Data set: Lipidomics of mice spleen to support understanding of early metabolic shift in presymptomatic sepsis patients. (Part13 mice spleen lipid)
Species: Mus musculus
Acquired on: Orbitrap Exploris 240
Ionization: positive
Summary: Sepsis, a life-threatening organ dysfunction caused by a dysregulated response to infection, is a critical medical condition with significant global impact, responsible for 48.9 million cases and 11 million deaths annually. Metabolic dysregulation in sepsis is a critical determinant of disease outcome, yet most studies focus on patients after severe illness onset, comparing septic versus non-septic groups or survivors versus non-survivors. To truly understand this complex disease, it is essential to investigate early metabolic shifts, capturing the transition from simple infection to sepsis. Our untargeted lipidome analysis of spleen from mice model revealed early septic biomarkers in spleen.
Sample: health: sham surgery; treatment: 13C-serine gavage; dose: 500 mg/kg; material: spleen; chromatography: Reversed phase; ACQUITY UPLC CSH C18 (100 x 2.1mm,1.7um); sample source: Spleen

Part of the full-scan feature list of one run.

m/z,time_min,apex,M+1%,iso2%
801.161,6.34,7.4e5,75,64
890.575,6.34,3.7e5,46,-
819.173,6.35,2.1e6,75,65
804.551,6.35,9.3e5,46,-
841.154,6.35,7.1e5,72,65
739.526,6.35,5.5e5,-,-
912.197,6.36,2.7e6,81,73
768.553,6.36,2.7e6,48,17
726.531,6.36,2.6e6,51,16
864.228,6.36,2.5e6,-,-
865.229,6.36,2.2e6,76,44
740.548,6.36,1.2e6,53,19
681.472,6.36,1.0e6,47,15
969.260,6.36,8.3e5,79,45
968.260,6.36,8.2e5,-,-
729.121,6.36,6.7e5,56,58
857.129,6.36,6.7e5,68,62
810.601,6.36,6.3e5,51,-
878.241,6.36,6.2e5,-,-
989.215,6.36,4.6e5,52,-
954.242,6.36,3.6e5,91,76
940.228,6.37,8.8e5,83,81
879.242,6.38,5.8e5,-,-
986.215,6.39,7.6e5,92,84
450.431,6.42,1.1e6,36,-
654.247,6.46,6.6e5,59,37
788.232,6.46,5.2e5,-,-
630.215,6.46,4.3e5,41,-
522.150,6.47,1.7e6,49,29
856.585,6.47,6.2e5,57,-
560.903,6.47,3.6e5,56,-
760.201,6.48,2.7e6,70,60
878.242,6.48,3.3e5,-,-
892.258,6.49,8.0e5,85,77
789.233,6.49,3.8e5,-,-
790.231,6.49,3.3e5,-,-
629.216,6.50,1.3e6,-,-
727.140,6.52,1.5e6,-,-
594.158,6.52,5.1e5,-,-
671.242,6.52,3.7e5,-,-
746.222,6.52,3.0e5,-,-
747.259,6.53,2.6e6,-,-
593.158,6.53,7.3e5,-,-
761.274,6.53,6.9e5,-,-
684.203,6.53,5.1e5,-,-
734.242,6.54,2.9e6,35,13
759.277,6.54,2.1e6,-,-
523.097,6.54,6.2e5,-,-
727.234,6.54,6.2e5,-,-
223.064,6.54,3.7e5,-,-
728.230,6.55,3.3e6,71,-
655.195,6.55,1.5e6,67,51
716.229,6.55,1.4e6,66,-
475.004,6.55,1.3e6,-,-
703.150,6.55,9.5e5,70,-
747.219,6.55,4.2e5,-,-
202.078,6.57,3.9e6,12,-
579.106,6.57,3.3e6,53,36
769.141,6.57,1.1e6,66,-
203.086,6.57,1.1e6,-,-
612.164,6.57,1.0e6,41,32
476.004,6.57,7.9e5,-,-
871.570,6.57,7.7e5,44,-
728.140,6.57,5.9e5,-,-
791.121,6.57,4.1e5,-,-
359.029,6.57,3.6e5,-,-
758.276,6.58,3.0e6,-,-
760.275,6.58,1.5e6,-,-
748.258,6.58,1.2e6,44,-
376.396,6.58,5.3e5,-,-
762.273,6.58,4.3e5,-,-
845.118,6.58,3.9e5,56,-
452.394,6.58,3.2e5,-,-
792.576,6.59,2.6e6,50,-
339.289,6.59,7.1e5,26,-
477.002,6.59,4.2e5,-,-
888.595,6.59,3.8e5,-,-
775.548,6.60,1.4e6,47,-
370.355,6.60,1.3e6,20,-
740.559,6.60,9.6e5,59,-
738.507,6.60,8.3e5,35,-
718.229,6.60,7.7e5,51,-
814.539,6.60,6.3e5,-,-
912.197,6.61,3.6e6,-,-
742.562,6.61,2.6e6,47,-
798.527,6.61,2.2e6,48,17
772.549,6.61,5.7e5,-,-
843.594,6.61,4.3e5,41,-
778.537,6.61,3.9e5,-,-
569.541,6.61,3.6e5,-,-
785.582,6.61,3.4e5,-,-
686.556,6.61,3.0e5,-,-
913.198,6.62,3.4e6,86,52
794.570,6.62,3.1e6,57,-
797.530,6.62,5.4e5,-,-
780.511,6.62,4.4e5,-,-
719.542,6.62,3.8e5,-,-
917.195,6.62,3.5e5,-,-
812.544,6.63,7.0e5,-,-
331.248,6.63,4.4e5,-,-
214.918,6.63,3.8e5,-,-
786.601,6.63,3.7e5,-,-
736.585,6.63,3.3e5,-,-
971.259,6.63,3.3e5,-,-
369.352,6.64,4.0e6,-,-
790.537,6.64,3.3e6,51,-
730.538,6.64,2.5e6,44,19
706.539,6.64,1.3e6,41,-
842.590,6.64,8.5e5,-,-
824.543,6.64,6.0e5,-,-
659.993,6.64,5.9e5,55,-
769.554,6.64,5.3e5,-,-
718.537,6.64,5.1e5,-,-
752.522,6.64,4.8e5,-,-
714.506,6.64,3.8e5,-,-
858.601,6.65,1.8e6,54,23
746.513,6.65,6.3e5,54,28
502.292,6.65,3.1e5,-,-
798.566,6.66,4.7e5,63,-
770.529,6.66,4.2e5,62,-
742.041,6.66,3.2e5,-,-
762.507,6.67,3.4e6,53,-
391.778,6.67,5.7e5,64,-
972.166,6.67,4.1e5,59,-
753.526,6.67,3.9e5,-,-
825.548,6.67,3.8e5,-,-
780.554,6.68,1.9e6,51,-
716.559,6.68,1.4e6,39,-
1000.270,6.68,9.6e5,99,107
904.591,6.68,8.2e5,65,-
696.498,6.68,8.1e5,46,18
986.216,6.68,7.0e5,64,71
659.490,6.68,6.7e5,-,-
730.030,6.68,6.6e5,-,-
731.035,6.68,5.2e5,-,-
715.060,6.68,3.7e5,121,-
722.548,6.70,3.2e6,87,-
368.235,6.70,7.4e5,27,-
1073.833,6.70,3.3e5,193,-
804.553,6.70,3.3e5,65,-
439.997,6.70,3.0e5,80,-
704.514,6.71,7.8e5,-,-
1081.818,6.71,4.7e5,-,-
1066.839,6.71,4.2e5,93,-
1406.144,6.73,3.2e6,90,41
802.491,6.73,5.7e5,57,-
855.514,6.73,4.0e5,58,-
787.526,6.74,9.9e5,53,-
841.526,6.74,7.9e5,45,-
774.545,6.74,4.7e5,-,-
870.480,6.74,4.2e5,-,-
813.535,6.74,3.9e5,-,-
928.591,6.75,1.8e6,52,20
864.229,6.75,1.6e6,79,54
685.565,6.75,4.5e5,-,-
823.525,6.75,4.4e5,-,-
836.542,6.75,3.8e5,64,-
741.529,6.76,2.2e6,42,24
793.545,6.76,3.4e5,-,-
740.522,6.77,1.5e6,-,-
520.225,6.77,7.8e5,43,20
892.257,6.77,6.6e5,87,71
893.190,6.77,3.3e5,-,-
894.192,6.77,3.1e5,-,-
836.199,6.78,3.3e6,80,66
801.161,6.78,5.9e5,77,53
878.242,6.78,4.4e5,74,62
774.047,6.78,3.1e5,58,-
895.192,6.78,3.0e5,-,-
640.232,6.79,2.3e6,59,41
844.525,6.79,1.3e6,53,29
890.524,6.79,4.3e5,-,-
790.575,6.81,1.4e6,50,-
764.559,6.81,6.8e5,45,-
881.284,6.83,3.2e5,51,-
938.253,6.83,3.1e5,80,-
940.228,6.85,2.1e6,94,89
910.218,6.85,1.0e6,84,-
770.570,6.85,8.8e5,49,17
933.127,6.85,4.7e5,76,73
917.148,6.85,3.1e5,82,85
772.528,6.86,2.1e6,51,15
968.259,6.86,1.3e6,86,79
954.244,6.86,6.5e5,93,78
728.521,6.87,8.5e5,43,-
916.195,6.87,8.0e5,-,-
1167.136,6.90,3.2e5,62,33
1164.138,6.91,4.5e5,98,99
760.201,6.95,1.1e6,69,59
680.481,6.96,6.7e5,49,-
1000.269,6.99,5.0e5,95,84
760.629,6.99,3.3e5,38,-
1014.248,6.99,3.2e5,-,-
1042.278,7.00,5.3e5,94,85
737.641,7.01,3.4e5,-,-
986.216,7.02,1.1e6,99,-
874.491,7.04,5.8e5,56,-
854.569,7.04,4.2e5,54,20
858.526,7.05,9.3e5,57,17
729.590,7.07,1.4e6,46,-
686.219,7.08,2.3e6,65,51
599.572,7.11,8.2e5,40,-
526.483,7.12,1.4e6,40,9
548.465,7.12,6.1e5,42,-
628.194,7.12,3.4e5,-,-
752.561,7.13,3.2e5,-,-
800.322,7.16,2.6e6,73,48
746.189,7.16,8.1e5,-,-
789.308,7.16,5.1e5,-,-
818.278,7.16,3.6e5,-,-
667.177,7.17,3.2e6,62,51
355.070,7.17,6.9e5,-,-
771.274,7.17,6.6e5,-,-
429.089,7.18,8.5e5,47,-
785.285,7.18,8.1e5,-,-
745.192,7.18,7.4e5,-,-
359.029,7.18,7.0e5,31,-
609.327,7.18,5.6e5,40,-
268.979,7.18,3.4e5,-,-
786.311,7.19,2.3e6,66,52
790.248,7.19,1.9e6,-,-
792.248,7.19,1.4e6,47,19
766.574,7.19,1.1e6,-,-
765.192,7.19,9.2e5,54,56
445.120,7.19,5.6e5,-,-
299.062,7.19,5.3e5,-,-
758.277,7.19,5.0e5,70,44
300.145,7.19,4.8e5,-,-
297.083,7.19,4.3e5,-,-
427.252,7.19,4.2e5,41,-
745.147,7.19,3.9e5,-,-
790.302,7.19,3.4e5,-,-
819.276,7.19,3.0e5,78,-
836.200,7.20,1.2e6,80,75
864.232,7.20,4.9e5,79,76
651.145,7.20,3.4e5,-,-
734.517,7.20,3.1e5,62,-
760.201,7.21,3.9e6,66,58
791.249,7.21,1.7e6,-,-
816.264,7.21,6.1e5,57,-
968.262,7.21,4.5e5,95,86
892.262,7.21,3.1e5,87,-
738.508,7.22,1.1e6,45,-
764.201,7.22,5.4e5,-,-
767.577,7.22,5.1e5,-,-
940.232,7.22,4.7e5,49,-
993.497,7.22,3.7e5,-,-
796.582,7.22,3.0e5,-,-
910.219,7.23,5.2e5,206,-
371.240,7.23,5.0e5,-,-
914.199,7.23,4.2e5,60,-
909.546,7.24,2.1e6,52,-
912.203,7.24,6.4e5,-,-
454.462,7.24,5.2e5,-,-
931.530,7.24,3.1e5,-,-
519.139,7.24,3.0e5,-,-
818.603,7.25,6.7e5,55,-
911.221,7.25,5.3e5,-,-
884.613,7.25,4.3e5,-,-
925.514,7.27,1.4e6,46,19
742.576,7.27,9.5e5,51,-
913.203,7.27,7.1e5,-,-
840.625,7.27,5.8e5,-,-
823.525,7.27,3.9e5,-,-
932.621,7.28,6.0e5,-,-
736.569,7.28,5.2e5,-,-
782.719,7.29,1.1e6,-,-
841.623,7.29,6.9e5,-,-
854.540,7.29,4.6e5,-,-
468.389,7.29,4.2e5,-,-
729.589,7.30,8.6e5,-,-
762.530,7.30,8.0e5,-,-
1000.266,7.30,6.0e5,-,-
1002.271,7.30,4.8e5,-,-
805.603,7.30,3.7e5,-,-
793.556,7.31,1.5e6,90,-
1192.326,7.31,5.5e5,219,-
856.663,7.31,5.5e5,-,-
227.449,7.31,5.2e5,-,-
931.610,7.32,6.3e5,-,-
873.545,7.32,4.4e5,-,-
780.050,7.32,3.9e5,-,-
754.536,7.33,3.0e6,45,17
203.086,7.33,1.4e6,-,-
805.050,7.33,1.2e6,-,-
862.290,7.33,9.4e5,-,-
704.524,7.33,4.7e5,-,-
839.555,7.33,4.7e5,-,-
801.545,7.34,1.9e6,97,-
410.762,7.34,1.4e6,41,-
786.505,7.34,9.2e5,68,-
863.290,7.34,8.4e5,67,-
1184.334,7.34,8.4e5,140,-
835.537,7.34,7.3e5,75,-
1218.326,7.34,7.1e5,159,-
966.530,7.34,5.4e5,-,-
837.610,7.34,4.8e5,-,-
938.535,7.34,4.5e5,-,-
553.503,7.34,3.6e5,-,-
805.517,7.34,3.1e5,-,-
866.526,7.35,1.8e6,43,-
872.539,7.35,1.0e6,-,-
930.609,7.35,9.1e5,-,-
855.661,7.35,7.5e5,-,-
934.513,7.35,5.6e5,-,-
941.545,7.35,4.5e5,-,-
770.512,7.36,1.1e6,51,-
517.885,7.36,4.3e5,-,-
889.526,7.37,6.1e5,-,-
625.586,7.37,3.6e5,-,-
768.591,7.39,3.6e6,58,16
704.578,7.39,3.2e5,-,-
552.499,7.41,8.4e5,-,-
574.480,7.41,3.4e5,-,-
722.513,7.43,1.2e6,45,-
371.241,7.43,3.2e5,-,-
540.535,7.45,2.7e6,39,10
652.449,7.45,3.9e5,59,-
631.497,7.46,3.6e5,-,-
659.528,7.47,1.7e6,46,-
680.481,7.47,1.1e6,58,-
767.564,7.47,5.7e5,-,-
607.391,7.47,4.1e5,-,-
544.457,7.47,3.4e5,-,-
624.418,7.47,3.1e5,35,-
586.439,7.48,1.0e6,40,-
755.578,7.48,5.4e5,-,-
860.184,7.49,1.2e6,70,28
704.213,7.49,3.8e5,35,-
834.220,7.49,3.8e5,-,-
873.160,7.51,4.0e6,65,61
857.185,7.51,3.9e6,75,65
819.263,7.51,1.5e6,47,23
868.241,7.51,6.6e5,50,-
892.260,7.51,4.7e5,-,-
727.572,7.51,3.8e5,-,-
864.230,7.52,1.8e6,53,65
879.244,7.52,1.3e6,-,-
766.562,7.52,1.3e6,-,-
878.244,7.52,1.3e6,-,-
880.591,7.52,1.1e6,41,-
788.233,7.52,9.4e5,72,58
912.199,7.52,7.1e5,85,-
577.519,7.52,5.4e5,-,-
389.397,7.52,4.2e5,-,-
863.564,7.52,3.3e5,66,-
866.643,7.52,3.3e5,73,-
754.575,7.53,1.1e6,-,-
558.486,7.53,8.7e5,-,-
736.585,7.53,5.7e5,-,-
802.162,7.53,5.4e5,61,-
774.544,7.53,5.4e5,64,-
820.584,7.53,5.3e5,-,-
300.145,7.53,5.0e5,-,-
609.593,7.53,3.0e5,-,-
898.555,7.53,3.0e5,-,-
686.219,7.54,3.2e6,71,59
792.543,7.54,1.9e6,29,-
536.504,7.54,1.6e6,46,-
893.259,7.54,6.9e5,-,-
822.181,7.54,5.2e5,-,-
835.217,7.54,4.5e5,-,-
789.545,7.54,3.6e5,-,-
841.153,7.54,3.5e5,-,-
722.553,7.55,2.7e6,47,13
846.540,7.55,2.0e6,57,-
518.493,7.55,1.0e6,47,-
834.529,7.55,9.9e5,57,-
423.770,7.55,3.6e5,-,-
818.606,7.56,1.7e6,63,-
821.190,7.56,1.1e6,-,-
738.529,7.56,6.7e5,-,-
892.539,7.56,6.2e5,-,-
202.149,7.56,3.1e5,-,-
859.231,7.57,4.7e5,-,-
227.452,7.57,3.8e5,-,-
841.199,7.57,3.5e5,-,-
848.544,7.58,1.2e6,-,-
721.557,7.58,8.1e5,-,-
806.061,7.58,6.7e5,-,-
850.493,7.58,5.1e5,-,-
836.540,7.59,9.1e5,-,-
770.561,7.59,8.2e5,-,-
1173.843,7.59,5.7e5,-,-
910.219,7.59,5.1e5,-,-
911.508,7.59,4.4e5,-,-
917.544,7.60,8.0e5,-,-
862.288,7.60,5.9e5,-,-
864.285,7.60,4.9e5,-,-
227.448,7.60,4.3e5,-,-
526.431,7.60,3.5e5,-,-
203.086,7.61,1.3e6,-,-
398.762,7.61,9.9e5,76,-
1182.331,7.61,8.7e5,-,-
1207.838,7.61,4.2e5,128,-
878.521,7.61,4.1e5,-,-
759.644,7.63,2.3e6,-,-
720.552,7.63,1.9e6,-,-
686.182,7.63,7.9e5,41,-
817.623,7.63,7.0e5,-,-
